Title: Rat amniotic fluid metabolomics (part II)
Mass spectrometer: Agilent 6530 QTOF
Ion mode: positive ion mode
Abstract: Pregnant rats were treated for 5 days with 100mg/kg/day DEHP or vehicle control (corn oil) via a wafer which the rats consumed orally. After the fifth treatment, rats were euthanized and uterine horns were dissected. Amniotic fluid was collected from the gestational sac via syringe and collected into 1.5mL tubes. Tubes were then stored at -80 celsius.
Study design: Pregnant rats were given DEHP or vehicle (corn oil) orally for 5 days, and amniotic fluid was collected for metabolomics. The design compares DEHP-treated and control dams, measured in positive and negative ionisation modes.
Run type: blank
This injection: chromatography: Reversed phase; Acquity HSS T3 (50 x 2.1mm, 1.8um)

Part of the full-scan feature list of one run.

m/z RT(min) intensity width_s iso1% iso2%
348.113 18.73 1.6e4 5 20 -
307.088 18.73 1.3e4 5 19 -
269.138 18.73 1.1e4 4 22 -
354.084 18.73 9.4e3 6 24 -
575.217 18.73 7.1e3 4 30 10
364.086 18.73 5.5e3 5 - -
165.555 18.73 5.2e3 5 - -
144.550 18.73 4.7e3 5 - -
313.105 18.73 4.1e3 6 27 -
269.141 18.74 1.1e4 6 - -
132.051 18.74 6.4e3 6 - -
461.218 18.74 4.4e3 5 - -
529.207 18.74 5.1e3 5 37 -
237.147 18.76 2.7e4 5 14 -
358.296 18.76 2.0e4 5 27 -
155.142 18.76 6.1e3 6 - -
215.164 18.76 5.2e3 5 - -
370.295 18.79 7.1e3 6 27 -
272.259 18.84 4.1e3 5 - -
144.585 18.85 1.4e4 4 - -
311.156 18.85 1.4e4 5 19 -
153.591 18.85 5.8e3 5 - -
191.179 18.86 1.6e4 5 17 -
209.190 18.86 1.5e4 5 19 -
223.206 18.86 1.3e4 4 19 -
135.117 18.86 8.3e3 5 16 -
153.127 18.86 6.8e3 5 - -
97.981 18.86 4.4e3 3 - -
353.231 18.87 8.1e3 8 24 -
236.144 18.89 4.7e3 3 - -
291.092 18.90 2.8e4 5 16 -
144.061 18.90 1.3e4 5 - -
245.086 18.90 1.0e4 5 14 -
345.114 18.90 9.9e3 5 23 48
277.112 18.90 4.6e3 3 - -
451.216 18.91 2.6e4 4 28 6
327.139 18.91 2.2e4 5 22 -
226.112 18.91 1.6e4 4 35 -
318.138 18.91 1.3e4 5 - -
333.106 18.91 1.3e4 5 22 -
230.049 18.91 1.2e4 5 14 -
123.046 18.91 9.9e3 5 - -
57.071 18.91 9.4e3 5 - -
343.112 18.91 7.3e3 4 29 -
189.022 18.91 6.1e3 5 13 -
97.972 18.91 4.5e3 5 - -
277.115 18.91 4.3e3 5 - -
161.132 18.91 3.9e3 6 - -
229.120 18.91 3.8e3 6 - -
251.107 18.92 7.0e3 5 - -
302.086 18.92 5.2e3 5 - -
164.072 18.92 4.5e3 5 27 -
479.337 18.93 6.8e3 5 38 -
355.701 18.94 6.6e3 4 47 -
315.156 18.94 4.1e3 8 24 -
519.329 18.94 1.7e4 4 32 7
581.301 18.94 5.1e3 5 38 -
265.178 18.95 5.4e3 9 - -
504.265 18.96 9.5e3 4 37 -
328.230 18.96 6.5e3 5 30 -
488.299 18.97 2.0e4 5 32 8
448.307 18.97 1.9e4 5 30 -
504.262 18.97 8.9e3 6 39 -
430.295 18.97 7.9e3 5 34 -
97.970 19.00 4.5e3 11 - -
389.230 19.00 3.9e3 5 - -
275.645 19.01 4.8e3 5 40 -
512.336 19.02 7.5e3 5 35 -
796.684 19.03 6.1e3 8 65 -
797.181 19.03 4.4e3 6 - -
796.437 19.03 4.2e3 6 151 -
394.295 19.04 6.9e3 5 28 -
142.971 19.04 4.6e3 6 - -
343.296 19.06 8.4e3 5 22 -
365.277 19.07 6.7e3 5 19 -
257.228 19.08 6.0e3 5 - -
535.287 19.09 6.8e3 5 31 -
144.586 19.11 1.3e4 5 - -
209.190 19.12 1.5e4 4 16 -
191.179 19.12 1.5e4 5 18 -
311.155 19.12 1.3e4 5 17 -
223.205 19.12 1.3e4 5 18 -
135.116 19.12 8.0e3 5 19 -
153.591 19.12 7.5e3 4 20 -
97.979 19.12 4.3e3 4 - -
153.127 19.13 6.1e3 5 - -
142.973 19.13 4.6e3 4 - -
233.189 19.20 3.7e3 5 - -
281.177 19.20 4.3e3 4 - -
128.987 19.22 9.0e3 508 - -
304.231 19.22 7.5e3 5 - -
299.162 19.24 6.9e3 5 - -
97.970 19.25 4.5e3 153 - -
273.183 19.30 8.3e3 7 20 -
140.994 19.34 5.1e3 13 - -
472.275 19.34 3.7e3 5 37 -
357.279 19.35 2.1e4 4 29 7
375.288 19.35 4.7e3 5 - -
293.208 19.35 4.5e3 4 21 -
334.142 19.37 1.0e4 5 25 11
312.159 19.37 9.0e3 5 - -
331.189 19.39 1.7e4 5 23 -
309.207 19.39 6.3e3 7 - -
142.970 19.40 5.5e3 31 - -
626.354 19.41 8.3e3 6 35 10
664.301 19.41 4.4e3 6 - -
534.317 19.44 2.1e4 4 29 10
370.296 19.44 6.4e3 5 - -
140.991 19.45 5.5e3 5 - -
458.349 19.47 1.6e4 4 31 5
637.354 19.48 4.1e3 5 41 -
653.320 19.48 3.7e3 6 43 -
298.274 19.49 1.0e4 5 19 -
334.142 19.53 1.2e4 7 27 -
273.183 19.53 1.2e4 5 18 -
251.199 19.53 4.8e3 6 24 -
267.192 19.53 4.0e3 8 - -
317.138 19.54 1.4e4 4 22 -
312.160 19.54 1.1e4 7 - -
565.305 19.55 1.6e4 5 38 8
606.332 19.55 8.5e3 4 39 14
289.177 19.55 5.6e3 5 - -
293.207 19.57 3.9e3 5 - -
359.221 19.58 3.8e3 10 23 -
335.220 19.60 8.8e3 6 22 -
396.311 19.60 9.7e3 5 31 6
357.279 19.60 8.7e3 5 28 -
291.196 19.62 2.2e4 5 22 -
185.589 19.63 4.9e3 5 - -
393.161 19.63 3.6e3 4 32 -
140.068 19.70 4.4e3 7 - -
178.090 19.70 8.8e3 4 27 -
194.118 19.70 3.7e3 135 - -
325.201 19.70 3.6e3 4 - -
142.973 19.74 4.8e3 3 - -
615.245 19.75 1.4e4 5 - -
616.250 19.75 1.1e4 5 42 -
327.101 19.76 4.0e3 5 39 -
637.226 19.76 4.0e3 5 36 17
440.277 19.78 4.5e3 5 - -
264.128 19.80 5.9e3 5 - -
330.248 19.80 3.6e3 4 - -
324.158 19.81 6.2e3 5 - -
179.589 19.83 1.2e4 5 24 -
358.169 19.83 4.2e3 3 - -
317.149 19.83 3.6e3 4 - -
363.151 19.84 4.3e3 5 - -
389.265 19.84 3.7e3 4 33 -
219.174 19.85 1.8e4 5 19 -
278.640 19.85 5.2e3 6 - -
287.644 19.85 4.5e3 4 32 -
268.101 19.85 4.2e3 5 - -
536.335 19.86 1.1e4 4 40 8
558.316 19.86 9.8e3 4 33 -
257.107 19.86 8.4e3 5 - -
311.128 19.86 7.1e3 7 - -
337.233 19.86 6.8e3 10 21 -
359.218 19.86 5.4e3 4 22 -
298.133 19.86 4.8e3 5 - -
293.157 19.86 4.5e3 6 - -
309.127 19.86 4.3e3 5 - -
299.121 19.87 1.2e4 5 21 -
691.445 19.88 1.5e4 4 46 14
301.183 19.88 9.8e3 7 30 -
211.101 19.88 8.9e3 5 13 -
463.341 19.89 6.7e3 5 - -
519.309 19.89 4.4e3 6 - -
961.696 19.89 4.2e3 4 61 30
624.316 19.89 4.1e3 6 47 43
622.303 19.89 3.7e3 6 57 -
597.331 19.90 8.9e3 5 46 -
520.838 19.90 6.6e3 4 70 -
445.331 19.90 6.6e3 5 40 -
312.158 19.90 4.3e3 3 - -
351.228 19.90 3.5e3 7 - -
335.220 19.90 7.6e3 6 25 -
330.247 19.94 1.5e4 4 22 6
142.975 19.94 3.8e3 4 - -
158.998 19.95 1.5e4 567 13 -
355.258 19.97 3.7e3 6 20 -
359.220 20.00 4.8e3 5 23 -
332.331 20.00 4.2e3 6 29 -
126.985 20.00 2.1e4 701 - -
249.185 20.08 1.5e4 5 17 -
399.182 20.08 5.7e3 5 25 -
279.161 20.09 2.0e4 4 17 -
365.138 20.09 1.6e4 5 26 -
246.008 20.09 9.3e3 5 12 -
144.017 20.09 8.8e3 3 - -
71.086 20.09 5.3e3 5 - -
317.110 20.09 4.5e3 4 - -
149.024 20.10 1.4e4 4 - -
358.134 20.10 9.2e3 4 23 -
57.071 20.10 4.2e3 5 - -
538.253 20.10 4.3e3 9 32 -
335.221 20.11 7.0e3 11 - -
464.285 20.11 3.9e3 6 33 -
801.918 20.12 7.4e3 5 68 -
802.168 20.12 6.8e3 5 11 -
801.669 20.12 3.7e3 5 - -
